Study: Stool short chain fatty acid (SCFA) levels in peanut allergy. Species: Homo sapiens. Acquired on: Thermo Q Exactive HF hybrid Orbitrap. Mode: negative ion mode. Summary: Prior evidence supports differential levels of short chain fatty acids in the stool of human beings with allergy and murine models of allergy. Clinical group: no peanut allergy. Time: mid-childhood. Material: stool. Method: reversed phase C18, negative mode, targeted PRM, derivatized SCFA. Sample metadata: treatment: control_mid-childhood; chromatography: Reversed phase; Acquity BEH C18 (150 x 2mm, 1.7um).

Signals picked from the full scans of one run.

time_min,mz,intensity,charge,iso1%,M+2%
10.60,224.999,1.3e4,-,-,-
10.60,195.005,1.2e4,-,-,-
10.60,360.994,9.0e3,-,-,-
10.60,166.926,8.5e3,-,-,-
10.61,235.991,1.6e4,-,-,-
10.61,236.999,9.4e3,-,-,-
10.61,316.057,8.4e3,-,-,-
10.61,271.038,8.3e3,-,-,-
10.61,248.080,1.1e4,-,-,-
10.61,212.996,9.4e3,-,-,-
10.62,232.935,8.7e3,-,-,-
10.62,477.019,8.7e3,-,-,-
10.63,281.006,1.2e4,-,-,-
10.63,242.989,1.0e4,-,-,-
10.63,262.852,9.4e3,-,-,-
10.63,193.926,7.6e3,-,-,-
10.63,284.105,2.1e4,-,-,-
10.63,285.037,1.0e4,-,-,-
10.63,229.901,8.6e3,-,-,-
10.64,203.013,7.3e3,-,-,-
10.64,414.151,2.2e4,-,-,-
10.64,180.923,8.2e3,-,-,-
10.64,379.005,7.2e3,-,-,-
10.65,327.028,1.1e4,-,-,-
10.65,323.034,9.6e3,-,-,-
10.65,493.014,9.2e3,-,-,-
10.65,377.003,8.8e3,-,-,-
10.65,451.023,7.8e3,-,-,-
10.65,261.189,3.4e4,-,-,-
10.65,235.990,1.7e4,-,-,-
10.65,306.982,9.9e3,-,-,-
10.65,407.035,7.6e3,-,-,-
10.66,281.006,1.4e4,-,-,-
10.66,234.912,6.9e3,-,-,-
10.66,208.106,1.2e4,-,-,-
10.66,228.903,1.0e4,-,-,-
10.66,459.028,9.3e3,-,-,-
10.66,365.182,9.0e3,-,-,-
10.66,333.939,8.3e3,-,-,-
10.67,319.019,1.1e4,-,-,-
10.67,413.042,7.8e3,-,-,-
10.67,219.045,8.5e3,-,-,-
10.67,304.915,8.3e3,-,-,-
10.67,162.998,8.3e3,-,-,-
10.67,365.061,8.0e3,-,-,-
10.68,421.032,8.5e3,-,-,-
10.68,187.941,8.5e3,-,-,-
10.68,281.005,1.4e4,-,-,-
10.68,403.234,1.1e4,-,-,-
10.68,308.917,1.1e4,-,-,-
10.68,368.890,1.0e4,-,-,-
10.68,152.996,1.0e4,-,-,-
10.68,319.080,9.6e3,-,-,-
10.68,193.926,8.7e3,-,-,-
10.68,232.935,8.1e3,-,-,-
10.68,166.926,7.1e3,-,-,-
10.68,338.993,7.0e3,-,-,-
10.69,208.073,2.7e4,-,-,-
10.69,319.023,1.1e4,-,-,-
10.69,301.028,9.5e3,-,-,-
10.69,285.001,9.4e3,-,-,-
10.69,356.980,8.6e3,-,-,-
10.69,174.914,7.2e3,-,-,-
10.69,255.151,1.8e4,-,-,-
10.69,218.057,1.1e4,-,-,-
10.69,377.045,9.0e3,-,-,-
10.69,425.006,8.4e3,-,-,-
10.70,235.862,1.7e4,-,-,-
10.70,245.005,1.2e4,-,-,-
10.70,375.029,9.2e3,-,-,-
10.70,463.039,9.0e3,-,-,-
10.70,230.989,8.1e3,-,-,-
10.70,187.038,7.7e3,-,-,-
10.70,229.145,1.9e4,-,-,-
10.70,457.032,9.8e3,-,-,-
10.71,199.899,9.1e3,-,-,-
10.71,279.027,8.8e3,-,-,-
10.71,422.184,1.7e4,-,-,-
10.71,198.922,9.4e3,-,-,-
10.71,289.032,8.7e3,-,-,-
10.71,236.979,8.7e3,-,-,-
10.71,379.020,8.6e3,-,-,-
10.71,261.016,7.4e3,-,-,-
10.72,447.048,8.0e3,-,-,-
10.72,443.866,7.7e3,-,-,-
10.72,311.834,8.5e3,-,-,-
10.73,214.994,2.9e4,-,-,-
10.73,185.027,9.2e3,-,-,-
10.73,286.097,7.5e3,-,-,-
10.73,329.043,1.2e4,-,-,-
10.73,234.984,8.6e3,-,-,-
10.73,331.059,9.7e3,-,-,-
10.73,374.014,9.6e3,-,-,-
10.73,343.868,8.6e3,-,-,-
10.73,289.008,8.1e3,-,-,-
10.73,443.053,8.0e3,-,-,-
10.73,327.028,7.9e3,-,-,-
10.74,315.182,2.0e4,-,-,-
10.74,235.991,1.7e4,-,-,-
10.74,485.005,8.5e3,-,-,-
10.74,166.014,1.0e4,-,-,-
10.74,196.947,7.2e3,-,-,-
10.75,232.935,8.3e3,-,-,-
10.76,247.020,8.9e3,-,-,-
10.76,359.034,8.6e3,-,-,-
10.76,228.903,8.6e3,-,-,-
10.76,308.917,8.6e3,-,-,-
10.76,273.919,8.1e3,-,-,-
10.76,282.981,1.1e4,-,-,-
10.76,193.926,8.7e3,-,-,-
10.76,282.950,8.0e3,-,-,-
10.77,342.984,1.4e4,-,-,-
10.77,287.122,9.2e3,-,-,-
10.77,251.015,7.9e3,-,-,-
10.77,322.994,1.5e4,-,-,-
10.77,291.028,8.4e3,-,-,-
10.77,251.031,9.1e3,-,-,-
10.77,195.005,8.6e3,-,-,-
10.77,461.025,7.9e3,-,-,-
10.78,174.998,1.1e4,-,-,-
10.78,260.005,1.1e4,-,-,-
10.78,420.842,1.1e4,-,-,-
10.78,236.979,1.1e4,-,-,-
10.78,248.996,9.1e3,-,-,-
10.78,236.999,8.7e3,-,-,-
10.78,397.051,8.4e3,-,-,-
10.78,212.996,8.1e3,-,-,-
10.78,344.007,8.6e3,-,-,-
10.79,446.907,9.9e3,-,-,-
10.79,285.037,8.2e3,-,-,-
10.79,269.002,8.0e3,-,-,-
10.80,168.836,1.5e4,-,-,-
10.80,425.026,1.1e4,-,-,-
10.80,261.016,8.6e3,-,-,-
10.80,374.209,1.7e4,-,-,-
10.80,292.011,1.2e4,-,-,-
10.80,333.136,1.0e4,-,-,-
10.80,279.026,8.4e3,-,-,-
10.81,256.890,1.5e4,-,-,-
10.81,459.028,9.9e3,-,-,-
10.81,308.917,9.4e3,-,-,-
10.81,377.003,8.9e3,-,-,-
10.81,409.051,8.6e3,-,-,-
10.81,407.036,7.5e3,-,-,-
10.81,254.892,2.0e4,-,-,-
10.81,237.945,1.3e4,-,-,-
10.81,343.080,1.1e4,-,-,-
10.81,319.020,1.1e4,-,-,-
10.81,172.830,1.1e4,-,-,-
10.81,186.998,1.0e4,-,-,-
10.81,447.048,9.4e3,-,-,-
10.81,368.890,9.1e3,-,-,-
10.81,322.887,8.4e3,-,-,-
10.82,424.011,1.3e4,-,-,-
10.82,346.998,9.2e3,-,-,-
10.82,258.916,9.1e3,-,-,-
10.82,367.060,7.7e3,-,-,-
10.82,324.989,1.1e4,-,-,-
10.82,247.020,9.6e3,-,-,-
10.82,251.031,7.8e3,-,-,-
10.83,429.001,1.3e4,-,-,-
10.83,403.234,1.1e4,-,-,-
10.83,298.001,1.0e4,-,-,-
10.83,499.004,9.5e3,-,-,-
10.83,230.989,8.5e3,-,-,-
10.83,290.987,1.0e4,-,-,-
10.83,377.045,9.8e3,-,-,-
10.83,207.005,9.3e3,-,-,-
10.83,456.018,9.2e3,-,-,-
10.83,299.017,9.1e3,-,-,-
10.83,187.133,9.0e3,-,-,-
10.83,327.028,7.8e3,-,-,-
10.83,229.901,8.9e3,-,-,-
10.84,443.053,8.9e3,-,-,-
10.84,432.992,8.9e3,-,-,-
10.84,227.011,1.2e4,-,-,-
10.84,442.894,1.1e4,-,-,-
10.84,345.039,8.6e3,-,-,-
10.84,311.834,7.9e3,-,-,-
10.85,234.762,1.1e4,-,-,-
10.85,265.951,9.0e3,-,-,-
10.85,235.861,1.6e4,-,-,-
10.85,446.907,1.1e4,-,-,-
10.86,278.134,3.1e4,-,-,-
10.86,329.234,1.4e4,-,-,-
10.86,248.080,1.2e4,-,-,-
10.86,366.984,9.8e3,-,-,-
10.86,264.935,8.8e3,-,-,-
10.86,237.925,8.2e3,-,-,-
10.87,152.996,1.2e4,-,-,-
10.87,212.997,1.0e4,-,-,-
10.87,372.995,2.0e4,-,-,-
10.87,165.894,9.7e3,-,-,-
10.87,239.015,8.9e3,-,-,-
10.87,365.045,1.0e4,-,-,-
10.88,439.022,8.4e3,-,-,-
10.88,220.984,1.1e4,-,-,-
10.88,291.028,9.1e3,-,-,-
10.88,185.118,8.9e3,-,-,-
10.88,203.013,7.6e3,-,-,-
10.88,399.047,7.5e3,-,-,-
10.89,394.976,1.2e4,-,-,-
10.89,393.056,1.1e4,-,-,-
10.89,153.932,1.0e4,-,-,-
10.89,229.901,7.4e3,-,-,-
10.89,441.037,7.3e3,-,-,-
10.89,235.991,1.6e4,-,-,-
10.89,327.028,9.9e3,-,-,-
10.89,199.899,8.5e3,-,-,-
10.89,464.999,8.0e3,-,-,-
10.89,292.011,7.7e3,-,-,-
10.90,310.978,1.3e4,-,-,-
10.90,293.003,1.1e4,-,-,-
10.90,153.868,7.5e3,-,-,-
10.90,403.234,1.4e4,-,-,-
10.90,359.034,1.1e4,-,-,-
10.90,258.981,9.8e3,-,-,-
10.90,461.025,8.6e3,-,-,-
10.90,319.023,9.7e3,-,-,-
10.91,314.989,2.6e4,-,-,-
10.91,244.164,2.0e4,-,-,-
10.91,420.842,9.6e3,-,-,-
10.91,379.004,8.6e3,-,-,-
10.91,230.989,8.1e3,-,-,-
10.91,261.016,8.9e3,-,-,-
10.92,269.002,8.0e3,-,-,-
10.92,186.998,9.1e3,-,-,-
10.92,284.981,8.3e3,-,-,-
10.93,361.064,2.5e4,-,-,-
10.93,315.058,1.2e4,-,-,-
10.93,465.038,8.1e3,-,-,-
10.93,297.047,1.6e4,-,-,-
10.94,242.034,8.9e3,-,-,-
10.94,311.834,8.0e3,-,-,-
10.94,499.021,7.8e3,-,-,-
10.94,248.996,7.6e3,-,-,-
10.94,442.002,8.2e3,-,-,-
10.94,446.907,1.1e4,-,-,-
10.94,464.999,9.0e3,-,-,-
10.95,269.053,1.1e4,-,-,-
10.95,308.917,9.4e3,-,-,-
10.95,337.009,8.7e3,-,-,-
10.95,185.027,9.3e3,-,-,-
10.95,368.890,8.3e3,-,-,-
10.95,234.934,7.0e3,-,-,-
10.96,235.991,1.4e4,-,-,-
10.96,155.873,7.3e3,-,-,-
10.96,295.019,1.0e4,-,-,-
10.97,216.993,8.6e3,-,-,-
10.98,174.998,9.2e3,-,-,-
10.98,456.994,7.6e3,-,-,-
